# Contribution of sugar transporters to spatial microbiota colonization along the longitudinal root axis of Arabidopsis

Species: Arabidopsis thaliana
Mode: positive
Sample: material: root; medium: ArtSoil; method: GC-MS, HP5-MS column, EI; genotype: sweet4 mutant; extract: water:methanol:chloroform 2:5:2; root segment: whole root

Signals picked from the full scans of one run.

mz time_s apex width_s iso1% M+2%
246.1 1206 2.5e3 2 - -
68.1 1206 1.8e3 2 - -
170.0 1206 1.7e3 2 - -
201.1 1206 1.0e4 2 19 -
111.1 1206 7.2e3 2 - -
83.1 1206 5.9e3 2 - -
97.1 1206 5.0e3 3 - -
132.0 1206 4.6e3 2 - -
95.0 1206 4.1e3 2 - -
85.1 1206 3.9e3 2 - -
159.0 1206 3.8e3 2 - -
113.0 1206 3.5e3 2 - -
112.1 1206 3.1e3 2 - -
91.0 1206 2.9e3 3 - -
173.0 1206 2.9e3 2 - -
169.0 1206 2.8e3 3 - -
172.1 1206 2.8e3 2 - -
82.0 1206 2.7e3 3 - -
229.1 1206 2.7e3 2 - -
84.0 1206 2.6e3 2 - -
228.1 1206 2.2e3 2 - -
137.1 1206 1.6e3 2 - -
238.2 1206 1.5e3 2 - -
117.0 1206 8.3e3 3 15 -
313.2 1206 7.9e3 2 26 13
329.2 1206 6.3e3 2 32 -
71.1 1206 5.8e3 2 - -
98.0 1206 3.8e3 2 - -
156.0 1206 3.4e3 2 - -
139.0 1206 3.2e3 2 - -
99.0 1206 3.0e3 2 - -
157.0 1206 2.7e3 3 - -
123.0 1206 2.5e3 2 - -
215.1 1206 2.3e3 2 - -
171.0 1206 2.0e3 2 - -
469.4 1206 2.0e3 2 46 -
116.0 1206 1.7e3 3 - -
129.0 1206 7.3e3 3 - -
204.1 1207 9.1e3 4 - -
185.1 1207 4.9e3 2 22 16
